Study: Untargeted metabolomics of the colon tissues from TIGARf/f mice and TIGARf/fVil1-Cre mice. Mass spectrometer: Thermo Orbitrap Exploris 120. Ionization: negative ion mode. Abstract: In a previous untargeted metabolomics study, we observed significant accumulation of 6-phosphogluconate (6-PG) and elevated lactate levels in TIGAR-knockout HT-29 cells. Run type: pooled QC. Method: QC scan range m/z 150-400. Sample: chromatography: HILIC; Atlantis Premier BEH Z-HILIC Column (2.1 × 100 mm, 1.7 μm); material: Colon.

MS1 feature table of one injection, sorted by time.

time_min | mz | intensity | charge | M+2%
7.55 | 169.0045 | 3.2e3 | - | -
7.64 | 365.2841 | 3.5e3 | - | -
7.64 | 168.9766 | 5.8e3 | - | -
7.65 | 156.0190 | 5.5e3 | - | -
7.65 | 328.9681 | 5.3e3 | - | -
7.65 | 346.0180 | 5.2e3 | - | -
7.65 | 224.0407 | 3.3e3 | - | -
7.68 | 360.9888 | 4.9e3 | - | -
7.68 | 163.0613 | 3.3e3 | - | -
7.68 | 237.9518 | 3.3e3 | - | -
7.68 | 168.9818 | 1.8e4 | - | -
7.68 | 188.9854 | 3.7e3 | - | -
7.68 | 184.0378 | 3.2e3 | - | -
7.69 | 174.9824 | 7.9e3 | - | -
7.69 | 158.0347 | 6.1e3 | - | -
7.69 | 162.0422 | 4.9e3 | - | -
7.69 | 185.0457 | 4.9e3 | - | -
7.69 | 229.0645 | 4.5e3 | - | -
7.70 | 157.0394 | 1.3e4 | - | -
7.70 | 159.0424 | 1.2e4 | - | -
7.70 | 216.0819 | 1.1e4 | - | -
7.70 | 169.0264 | 3.8e3 | - | -
7.70 | 162.0306 | 3.7e3 | - | -
7.70 | 230.0847 | 3.4e3 | - | -
7.70 | 173.0346 | 3.4e3 | - | -
7.70 | 391.0034 | 3.9e3 | - | -
7.71 | 309.0011 | 3.4e3 | - | -
7.71 | 167.0462 | 3.4e3 | - | -
7.71 | 227.1078 | 3.3e3 | - | -
7.74 | 159.0301 | 4.3e3 | - | -
7.74 | 169.0045 | 3.5e3 | - | -
7.76 | 154.9962 | 3.3e3 | - | -
7.77 | 168.9805 | 2.0e4 | - | -
7.77 | 169.0265 | 4.1e3 | - | -
7.78 | 216.0819 | 9.8e3 | - | -
7.78 | 160.0264 | 8.4e3 | - | -
7.78 | 186.0077 | 3.2e3 | - | -
7.80 | 364.9781 | 4.9e3 | - | -
7.80 | 185.0107 | 3.2e3 | - | -
7.81 | 298.2468 | 3.7e3 | - | -
